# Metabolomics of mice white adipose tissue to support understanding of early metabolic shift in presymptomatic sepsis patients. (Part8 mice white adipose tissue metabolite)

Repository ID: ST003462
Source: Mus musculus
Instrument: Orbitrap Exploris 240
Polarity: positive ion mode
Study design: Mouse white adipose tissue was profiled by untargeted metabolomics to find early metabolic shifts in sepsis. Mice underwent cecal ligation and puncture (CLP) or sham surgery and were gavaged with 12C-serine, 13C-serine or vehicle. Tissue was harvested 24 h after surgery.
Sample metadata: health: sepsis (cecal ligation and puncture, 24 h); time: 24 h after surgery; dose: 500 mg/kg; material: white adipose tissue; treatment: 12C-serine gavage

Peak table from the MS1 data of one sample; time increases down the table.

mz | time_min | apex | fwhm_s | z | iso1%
121.954 | 13.40 | 5.8e4 | 16 | - | -
593.442 | 13.40 | 5.7e4 | 8 | - | -
612.468 | 13.41 | 9.8e4 | 15 | - | -
125.032 | 13.41 | 7.2e4 | 30 | - | -
573.358 | 13.42 | 7.8e4 | 7 | - | -
453.398 | 13.42 | 6.1e4 | 8 | - | -
336.326 | 13.42 | 5.5e4 | 6 | - | -
102.055 | 13.42 | 5.3e4 | 3 | - | -
175.036 | 13.42 | 5.1e4 | 9 | - | -
556.442 | 13.43 | 5.6e4 | 13 | - | -
700.261 | 13.44 | 5.9e4 | 6 | - | -
253.946 | 13.44 | 5.5e4 | 11 | - | -
311.295 | 13.45 | 6.2e4 | 15 | - | -
215.164 | 13.45 | 5.2e4 | 7 | - | -
369.384 | 13.46 | 7.3e4 | 26 | - | -
88.022 | 13.46 | 6.1e4 | 28 | - | -
408.368 | 13.47 | 1.2e5 | 15 | - | -
631.392 | 13.47 | 8.9e4 | 86 | - | -
168.102 | 13.47 | 6.7e4 | 13 | - | -
343.296 | 13.47 | 6.6e4 | 26 | - | -
237.221 | 13.47 | 6.3e4 | 27 | - | -
452.394 | 13.48 | 1.9e5 | 11 | - | -
551.345 | 13.48 | 7.5e4 | 14 | - | -
529.332 | 13.48 | 5.4e4 | 3 | - | -
433.331 | 13.48 | 5.3e4 | 5 | - | -
481.890 | 13.50 | 6.7e4 | 13 | - | -
156.102 | 13.50 | 6.0e4 | 13 | - | -
267.268 | 13.50 | 5.3e4 | 8 | - | -
230.183 | 13.51 | 6.6e4 | 13 | - | -
518.812 | 13.51 | 6.5e4 | 40 | - | -
177.112 | 13.51 | 5.1e4 | 7 | - | -
568.442 | 13.52 | 1.2e5 | 11 | - | -
521.829 | 13.52 | 9.2e4 | 91 | - | -
93.070 | 13.52 | 6.6e4 | 22 | - | -
87.084 | 13.53 | 2.0e5 | 13 | - | -
579.361 | 13.53 | 8.5e4 | 20 | - | -
207.174 | 13.53 | 6.5e4 | 49 | - | -
320.920 | 13.53 | 6.3e4 | 5 | - | -
427.391 | 13.54 | 2.0e5 | 7 | - | -
89.085 | 13.54 | 8.7e4 | 138 | - | -
253.143 | 13.55 | 8.0e4 | 23 | - | -
471.796 | 13.55 | 7.0e4 | 4 | - | -
288.290 | 13.55 | 6.8e4 | 13 | - | -
608.385 | 13.55 | 5.8e4 | 6 | - | -
197.117 | 13.56 | 7.2e4 | 48 | - | -
716.437 | 13.56 | 7.1e4 | 7 | - | -
308.280 | 13.56 | 6.6e4 | 9 | - | -
207.159 | 13.56 | 6.2e4 | 17 | - | -
148.977 | 13.56 | 6.1e4 | 7 | - | -
225.185 | 13.56 | 6.0e4 | 18 | - | -
196.126 | 13.57 | 6.5e4 | 24 | - | -
609.881 | 13.57 | 6.5e4 | 11 | - | -
508.457 | 13.57 | 6.5e4 | 11 | - | -
347.125 | 13.57 | 6.4e4 | 22 | - | -
144.102 | 13.57 | 5.8e4 | 5 | - | -
303.289 | 13.58 | 1.4e5 | 11 | - | -
760.579 | 13.58 | 7.1e4 | 3 | - | -
192.008 | 13.58 | 6.8e4 | 50 | - | -
229.143 | 13.58 | 6.1e4 | 7 | - | -
524.416 | 13.59 | 1.2e5 | 11 | - | -
143.107 | 13.59 | 7.0e4 | 18 | - | -
422.311 | 13.59 | 5.8e4 | 8 | - | -
213.112 | 13.59 | 5.7e4 | 5 | - | -
160.982 | 13.59 | 5.5e4 | 8 | - | -
319.284 | 13.59 | 5.4e4 | 11 | - | -
434.852 | 13.61 | 8.0e4 | 49 | - | -
313.310 | 13.61 | 8.0e4 | 11 | - | -
215.126 | 13.61 | 6.4e4 | 26 | - | -
141.001 | 13.61 | 5.5e4 | 7 | - | -
328.012 | 13.61 | 5.2e4 | 5 | - | -
555.354 | 13.62 | 8.5e4 | 7 | - | -
84.044 | 13.62 | 8.0e4 | 40 | - | -
470.812 | 13.62 | 7.0e4 | 18 | - | -
326.147 | 13.62 | 6.8e4 | 41 | - | -
158.962 | 13.62 | 6.3e4 | 24 | - | -
193.159 | 13.63 | 7.8e4 | 17 | - | -
499.765 | 13.63 | 6.9e4 | 6 | - | -
361.222 | 13.63 | 6.6e4 | 6 | - | -
623.387 | 13.63 | 6.0e4 | 7 | - | -
180.102 | 13.63 | 5.2e4 | 6 | - | -
380.301 | 13.64 | 6.9e4 | 7 | - | -
691.351 | 13.64 | 6.1e4 | 5 | - | -
106.086 | 13.64 | 5.8e4 | 8 | - | -
716.552 | 13.65 | 1.0e5 | 6 | - | -
181.987 | 13.65 | 8.1e4 | 45 | - | -
297.242 | 13.65 | 6.7e4 | 25 | - | -
246.243 | 13.65 | 5.6e4 | 17 | - | -
532.710 | 13.66 | 6.7e4 | 14 | - | -
135.969 | 13.66 | 6.1e4 | 5 | - | -
702.214 | 13.67 | 1.7e5 | 13 | 1 | 63
127.075 | 13.67 | 8.0e4 | 86 | - | -
336.311 | 13.67 | 6.7e4 | 5 | - | -
337.272 | 13.67 | 6.4e4 | 42 | - | -
244.227 | 13.67 | 6.2e4 | 10 | - | -
154.123 | 13.67 | 6.1e4 | 25 | - | -
104.071 | 13.67 | 6.0e4 | 11 | - | -
184.144 | 13.67 | 5.4e4 | 11 | - | -
480.390 | 13.68 | 9.0e4 | 7 | - | -
172.170 | 13.68 | 7.5e4 | 21 | - | -
230.183 | 13.68 | 6.0e4 | 5 | - | -
566.570 | 13.68 | 5.5e4 | 5 | - | -
153.127 | 13.69 | 6.4e4 | 13 | - | -
557.348 | 13.70 | 9.6e4 | 71 | - | -
114.055 | 13.70 | 6.7e4 | 11 | - | -
253.946 | 13.70 | 6.5e4 | 4 | - | -
521.773 | 13.71 | 8.3e4 | 83 | - | -
471.796 | 13.71 | 6.2e4 | 21 | - | -
719.703 | 13.71 | 6.1e4 | 7 | - | -
672.526 | 13.73 | 1.4e5 | 7 | - | -
587.868 | 13.73 | 9.0e4 | 5 | - | -
477.301 | 13.73 | 8.7e4 | 17 | - | -
595.372 | 13.73 | 7.1e4 | 18 | - | -
700.261 | 13.73 | 5.3e4 | 17 | - | -
502.840 | 13.73 | 5.0e4 | 4 | - | -
241.180 | 13.73 | 5.0e4 | 5 | - | -
350.326 | 13.74 | 7.4e4 | 34 | - | -
367.377 | 13.74 | 7.1e4 | 22 | - | -
573.358 | 13.74 | 7.1e4 | 9 | - | -
285.206 | 13.74 | 6.7e4 | 5 | - | -
142.086 | 13.74 | 6.2e4 | 13 | - | -
340.394 | 13.76 | 1.0e5 | 28 | - | -
270.279 | 13.76 | 7.9e4 | 24 | - | -
148.097 | 13.76 | 7.3e4 | 32 | - | -
760.463 | 13.76 | 6.3e4 | 35 | - | -
422.804 | 13.76 | 5.8e4 | 10 | - | -
376.819 | 13.76 | 5.1e4 | 7 | - | -
379.282 | 13.77 | 9.3e4 | 6 | - | -
278.246 | 13.77 | 5.5e4 | 4 | - | -
320.920 | 13.77 | 5.0e4 | 5 | - | -
369.384 | 13.78 | 7.1e4 | 17 | - | -
155.047 | 13.78 | 6.8e4 | 13 | - | -
200.165 | 13.78 | 5.7e4 | 5 | - | -
551.346 | 13.78 | 5.3e4 | 5 | - | -
628.499 | 13.79 | 2.1e5 | 7 | - | -
357.300 | 13.79 | 7.2e4 | 5 | - | -
148.977 | 13.79 | 5.5e4 | 9 | - | -
336.326 | 13.79 | 5.4e4 | 9 | - | -
148.973 | 13.79 | 5.3e4 | 10 | - | -
206.988 | 13.80 | 8.7e4 | 51 | - | -
565.855 | 13.80 | 8.6e4 | 100 | - | -
579.362 | 13.80 | 7.4e4 | 7 | 2 | 79
152.969 | 13.80 | 7.1e4 | 53 | - | -
229.143 | 13.80 | 6.6e4 | 9 | - | -
499.765 | 13.80 | 6.0e4 | 12 | - | -
156.102 | 13.80 | 5.1e4 | 7 | - | -
477.301 | 13.81 | 1.0e5 | 24 | - | -
469.295 | 13.81 | 9.4e4 | 22 | - | -
300.290 | 13.81 | 6.9e4 | 37 | - | -
388.355 | 13.81 | 6.9e4 | 8 | - | -
184.133 | 13.81 | 6.4e4 | 36 | - | -
158.118 | 13.81 | 5.9e4 | 6 | - | -
608.385 | 13.81 | 5.8e4 | 7 | - | -
308.279 | 13.81 | 5.3e4 | 8 | - | -
491.309 | 13.83 | 1.0e5 | 41 | - | -
489.315 | 13.83 | 6.5e4 | 26 | - | -
168.102 | 13.83 | 6.1e4 | 11 | - | -
319.284 | 13.83 | 6.0e4 | 7 | - | -
481.891 | 13.83 | 5.4e4 | 9 | - | -
556.442 | 13.83 | 5.1e4 | 9 | - | -
366.373 | 13.84 | 2.6e5 | 30 | - | -
584.473 | 13.84 | 2.3e5 | 8 | 1 | 34
113.096 | 13.84 | 8.9e4 | 38 | - | -
246.178 | 13.84 | 7.2e4 | 46 | - | -
464.431 | 13.84 | 6.5e4 | 5 | - | -
521.829 | 13.85 | 8.6e4 | 17 | - | -
199.126 | 13.85 | 7.8e4 | 45 | - | -
265.253 | 13.85 | 6.6e4 | 10 | - | -
241.143 | 13.85 | 5.4e4 | 14 | - | -
315.253 | 13.85 | 5.1e4 | 7 | - | -
568.442 | 13.86 | 8.5e4 | 3 | - | -
119.086 | 13.86 | 7.2e4 | 32 | - | -
288.290 | 13.86 | 7.0e4 | 5 | - | -
656.495 | 13.87 | 6.6e4 | 5 | - | -
253.946 | 13.87 | 6.1e4 | 5 | - | -
125.032 | 13.88 | 6.8e4 | 28 | - | -
848.517 | 13.88 | 5.3e4 | 11 | - | -
543.842 | 13.89 | 7.2e4 | 18 | - | -
70.073 | 13.89 | 6.8e4 | 49 | - | -
215.126 | 13.90 | 6.6e4 | 11 | - | -
129.048 | 13.90 | 6.3e4 | 7 | - | -
282.204 | 13.90 | 5.0e4 | 4 | - | -
540.447 | 13.91 | 2.5e5 | 8 | 1 | 35
244.227 | 13.91 | 7.3e4 | 45 | - | -
313.310 | 13.91 | 7.3e4 | 17 | - | -
135.102 | 13.91 | 6.4e4 | 42 | - | -
369.384 | 13.92 | 7.1e4 | 3 | - | -
431.778 | 13.92 | 6.9e4 | 14 | - | -
691.350 | 13.92 | 6.8e4 | 13 | - | -
193.159 | 13.92 | 5.7e4 | 13 | - | -
142.123 | 13.92 | 5.6e4 | 7 | - | -
318.264 | 13.92 | 5.4e4 | 16 | - | -
524.416 | 13.94 | 6.8e4 | 5 | - | -
207.159 | 13.94 | 6.4e4 | 20 | - | -
551.345 | 13.94 | 5.9e4 | 3 | - | -
218.211 | 13.94 | 5.5e4 | 9 | - | -
308.295 | 13.95 | 9.8e4 | 7 | - | -
197.117 | 13.95 | 7.2e4 | 19 | - | -
513.416 | 13.95 | 6.4e4 | 10 | - | -
566.570 | 13.95 | 5.3e4 | 5 | - | -
380.337 | 13.96 | 6.7e4 | 48 | - | -
141.001 | 13.96 | 5.0e4 | 12 | - | -
230.183 | 13.97 | 8.3e4 | 26 | - | -
684.203 | 13.97 | 7.6e4 | 46 | - | -
343.296 | 13.97 | 6.7e4 | 14 | - | -
653.406 | 13.97 | 6.3e4 | 6 | - | -
328.011 | 13.97 | 6.2e4 | 3 | - | -
423.275 | 13.97 | 5.1e4 | 6 | - | -
496.421 | 13.98 | 3.2e5 | 7 | 1 | 30
446.802 | 13.98 | 8.7e4 | 110 | - | -
73.969 | 13.98 | 8.6e4 | 12 | - | -
612.468 | 13.98 | 7.9e4 | 5 | - | -
422.311 | 13.98 | 6.3e4 | 19 | - | -
804.489 | 13.98 | 6.2e4 | 14 | - | -
402.358 | 13.98 | 5.4e4 | 7 | - | -
148.973 | 13.98 | 5.4e4 | 6 | - | -
528.768 | 13.99 | 7.9e4 | 53 | - | -
97.101 | 13.99 | 7.7e4 | 53 | - | -
153.127 | 13.99 | 7.4e4 | 32 | - | -
365.303 | 13.99 | 6.5e4 | 16 | - | -
121.954 | 13.99 | 6.0e4 | 4 | - | -
129.091 | 13.99 | 5.7e4 | 7 | - | -
470.812 | 14.01 | 7.7e4 | 16 | - | -
503.799 | 14.01 | 7.6e4 | 16 | - | -
361.222 | 14.01 | 6.2e4 | 16 | - | -
135.969 | 14.01 | 5.9e4 | 18 | - | -
556.442 | 14.01 | 5.8e4 | 5 | - | -
672.411 | 14.01 | 5.3e4 | 5 | - | -
422.804 | 14.01 | 5.2e4 | 7 | - | -
207.138 | 14.01 | 5.0e4 | 7 | - | -
287.269 | 14.02 | 7.7e4 | 41 | - | -
133.961 | 14.02 | 6.9e4 | 5 | - | -
225.185 | 14.02 | 6.9e4 | 22 | - | -
420.405 | 14.02 | 6.3e4 | 4 | - | -
158.118 | 14.02 | 5.7e4 | 13 | - | -
168.102 | 14.02 | 5.6e4 | 9 | - | -
376.819 | 14.02 | 5.2e4 | 4 | - | -
632.277 | 14.03 | 2.5e5 | 48 | - | -
655.262 | 14.03 | 1.8e5 | 40 | - | -
143.107 | 14.03 | 7.1e4 | 22 | - | -
67.054 | 14.03 | 6.6e4 | 15 | - | -
452.395 | 14.04 | 2.9e5 | 7 | - | -
568.442 | 14.04 | 7.5e4 | 9 | - | -
671.236 | 14.04 | 7.3e4 | 30 | - | -
633.280 | 14.07 | 9.8e4 | 34 | - | -
320.316 | 14.07 | 8.3e4 | 5 | - | -
172.170 | 14.07 | 7.8e4 | 19 | - | -
136.990 | 14.07 | 7.8e4 | 45 | - | -
549.507 | 14.07 | 7.4e4 | 49 | - | -
297.242 | 14.07 | 7.1e4 | 9 | - | -
319.284 | 14.07 | 6.9e4 | 19 | - | -
253.946 | 14.07 | 6.8e4 | 10 | - | -
372.319 | 14.07 | 6.8e4 | 5 | - | -
700.259 | 14.07 | 6.6e4 | 14 | - | -
148.977 | 14.07 | 5.7e4 | 9 | - | -
167.070 | 14.07 | 5.2e4 | 6 | - | -
175.036 | 14.07 | 5.1e4 | 4 | - | -
114.055 | 14.07 | 5.1e4 | 5 | - | -
303.289 | 14.08 | 2.6e5 | 8 | 1 | 21
453.398 | 14.08 | 8.0e4 | 6 | - | -
185.154 | 14.08 | 7.1e4 | 78 | - | -
381.261 | 14.08 | 5.2e4 | 4 | - | -
649.303 | 14.09 | 3.1e5 | 48 | - | -
670.233 | 14.09 | 2.4e5 | 44 | - | -
408.368 | 14.09 | 2.2e5 | 7 | - | -
391.342 | 14.09 | 1.0e5 | 7 | - | -
434.852 | 14.09 | 7.7e4 | 29 | - | -
587.868 | 14.09 | 6.8e4 | 23 | - | -
348.311 | 14.09 | 6.6e4 | 14 | - | -
380.337 | 14.09 | 6.3e4 | 22 | - | -
760.464 | 14.09 | 6.0e4 | 3 | - | -
654.259 | 14.10 | 5.6e5 | 49 | - | -
420.405 | 14.10 | 7.2e4 | 8 | - | -
127.112 | 14.11 | 7.4e4 | 59 | - | -
215.126 | 14.11 | 7.0e4 | 12 | - | -
267.231 | 14.11 | 6.9e4 | 7 | - | -
481.890 | 14.11 | 6.8e4 | 11 | - | -
129.048 | 14.11 | 6.8e4 | 31 | - | -
229.143 | 14.11 | 6.4e4 | 7 | - | -
114.066 | 14.11 | 6.3e4 | 7 | - | -
245.051 | 14.11 | 6.3e4 | 11 | - | -
365.303 | 14.11 | 5.7e4 | 5 | - | -
347.316 | 14.12 | 1.4e5 | 7 | - | -
518.369 | 14.12 | 1.1e5 | 9 | - | -
330.009 | 14.12 | 5.6e4 | 6 | - | -
364.342 | 14.13 | 1.5e5 | 7 | - | -
88.022 | 14.13 | 7.8e4 | 28 | - | -
551.345 | 14.13 | 6.6e4 | 28 | - | -
285.206 | 14.13 | 5.7e4 | 14 | - | -
579.361 | 14.14 | 9.1e4 | 38 | - | -
529.332 | 14.14 | 6.2e4 | 8 | - | -
206.988 | 14.14 | 6.2e4 | 5 | - | -
485.811 | 14.15 | 5.4e5 | 3 | - | -
503.822 | 14.15 | 2.6e5 | 3 | - | -
470.812 | 14.15 | 1.8e5 | 3 | - | -
507.794 | 14.15 | 1.6e5 | 7 | - | -
521.773 | 14.15 | 1.1e5 | 19 | - | -
513.416 | 14.15 | 7.0e4 | 43 | - | -
195.101 | 14.15 | 5.8e4 | 7 | - | -
133.960 | 14.15 | 5.4e4 | 14 | - | -
297.279 | 14.16 | 1.9e5 | 8 | - | -
315.253 | 14.16 | 5.7e4 | 11 | - | -
313.310 | 14.16 | 5.5e4 | 9 | - | -
265.253 | 14.16 | 5.5e4 | 8 | - | -
166.086 | 14.16 | 5.2e4 | 7 | - | -
650.307 | 14.18 | 9.9e4 | 53 | - | -
337.932 | 14.18 | 8.5e4 | 100 | - | -
448.350 | 14.18 | 6.8e4 | 47 | - | -
481.891 | 14.18 | 5.9e4 | 3 | - | -
114.055 | 14.18 | 5.5e4 | 12 | - | -
521.829 | 14.19 | 7.8e4 | 24 | - | -
469.296 | 14.19 | 7.6e4 | 6 | - | -
192.008 | 14.19 | 7.5e4 | 18 | - | -
804.489 | 14.19 | 6.5e4 | 10 | - | -
454.767 | 14.19 | 5.8e4 | 4 | - | -
701.410 | 14.20 | 6.5e4 | 16 | - | -
142.123 | 14.20 | 5.9e4 | 5 | - | -
343.296 | 14.21 | 6.9e4 | 10 | - | -
369.240 | 14.21 | 5.5e4 | 7 | - | -
143.070 | 14.22 | 1.0e5 | 49 | - | -
113.096 | 14.22 | 7.3e4 | 21 | - | -
177.112 | 14.22 | 7.1e4 | 8 | - | -
143.107 | 14.22 | 6.7e4 | 9 | - | -
218.211 | 14.22 | 6.5e4 | 19 | - | -
320.920 | 14.22 | 6.0e4 | 26 | - | -
595.371 | 14.22 | 6.0e4 | 15 | - | -
628.380 | 14.22 | 5.7e4 | 4 | - | -
272.258 | 14.23 | 7.0e4 | 35 | - | -
532.710 | 14.23 | 5.8e4 | 21 | - | -
175.036 | 14.23 | 5.5e4 | 11 | - | -
609.881 | 14.24 | 7.6e4 | 14 | - | -
549.455 | 14.24 | 7.4e4 | 25 | - | -
639.399 | 14.24 | 7.0e4 | 6 | - | -
431.777 | 14.24 | 6.5e4 | 10 | - | -
202.144 | 14.24 | 5.7e4 | 10 | - | -
502.840 | 14.24 | 5.0e4 | 4 | - | -
291.195 | 14.25 | 8.8e4 | 76 | - | -
328.011 | 14.25 | 6.4e4 | 5 | - | -
73.969 | 14.25 | 5.9e4 | 9 | - | -
348.311 | 14.25 | 5.7e4 | 5 | - | -
617.385 | 14.25 | 5.3e4 | 10 | - | -
246.243 | 14.25 | 5.0e4 | 5 | - | -
554.410 | 14.26 | 8.9e4 | 32 | - | -
601.375 | 14.26 | 8.0e4 | 12 | - | -
518.813 | 14.26 | 6.7e4 | 14 | - | -
87.084 | 14.28 | 2.2e5 | 11 | - | -
716.437 | 14.28 | 7.0e4 | 27 | - | -
67.054 | 14.28 | 5.9e4 | 6 | - | -
376.820 | 14.28 | 5.5e4 | 6 | - | -
196.126 | 14.28 | 5.5e4 | 5 | - | -
347.125 | 14.29 | 7.1e4 | 22 | - | -
141.001 | 14.29 | 6.6e4 | 19 | - | -
198.149 | 14.29 | 5.6e4 | 9 | - | -
540.447 | 14.29 | 5.2e4 | 9 | - | -
197.117 | 14.30 | 7.0e4 | 7 | - | -
608.385 | 14.30 | 6.1e4 | 6 | - | -
158.962 | 14.30 | 5.6e4 | 5 | - | -
104.071 | 14.30 | 5.0e4 | 4 | - | -
684.203 | 14.31 | 6.1e4 | 9 | - | -
467.301 | 14.31 | 6.0e4 | 8 | - | -
303.289 | 14.31 | 5.5e4 | 17 | - | -
237.221 | 14.32 | 6.1e4 | 3 | - | -
237.148 | 14.32 | 5.3e4 | 6 | - | -
253.946 | 14.33 | 6.0e4 | 6 | - | -
148.977 | 14.33 | 5.3e4 | 5 | - | -
549.507 | 14.34 | 7.8e4 | 38 | - | -
150.112 | 14.34 | 6.1e4 | 36 | - | -
246.243 | 14.34 | 6.1e4 | 4 | - | -
653.406 | 14.34 | 6.0e4 | 5 | - | -
701.410 | 14.34 | 5.9e4 | 5 | - | -
200.165 | 14.34 | 5.9e4 | 15 | - | -
481.890 | 14.35 | 6.6e4 | 7 | - | -
380.301 | 14.35 | 6.5e4 | 10 | - | -
691.350 | 14.35 | 6.2e4 | 20 | - | -
511.327 | 14.36 | 7.2e4 | 11 | - | -
452.395 | 14.36 | 6.1e4 | 12 | - | -
383.352 | 14.36 | 5.9e4 | 8 | - | -
440.267 | 14.36 | 5.5e4 | 14 | - | -
556.442 | 14.37 | 7.2e4 | 9 | - | -
330.009 | 14.37 | 6.8e4 | 6 | - | -
332.290 | 14.37 | 6.8e4 | 11 | - | -
215.164 | 14.37 | 6.2e4 | 5 | - | -
215.070 | 14.37 | 6.1e4 | 15 | - | -
181.159 | 14.37 | 5.0e4 | 8 | - | -
152.969 | 14.38 | 6.6e4 | 28 | - | -
148.097 | 14.38 | 6.0e4 | 33 | - | -
457.329 | 14.40 | 8.0e4 | 9 | - | -
282.204 | 14.40 | 7.8e4 | 26 | - | -
570.458 | 14.40 | 7.0e4 | 26 | - | -
361.222 | 14.40 | 6.9e4 | 35 | - | -
543.842 | 14.40 | 6.6e4 | 37 | - | -
402.358 | 14.40 | 6.4e4 | 24 | - | -
313.178 | 14.40 | 6.3e4 | 17 | - | -
267.268 | 14.40 | 5.9e4 | 11 | - | -
311.295 | 14.40 | 5.1e4 | 6 | - | -
469.296 | 14.41 | 8.7e4 | 15 | - | -
187.096 | 14.41 | 7.2e4 | 31 | - | -
397.271 | 14.41 | 6.9e4 | 22 | - | -
610.184 | 14.41 | 5.3e4 | 5 | - | -
229.143 | 14.42 | 1.1e5 | 28 | - | -
407.185 | 14.42 | 9.0e4 | 14 | - | -
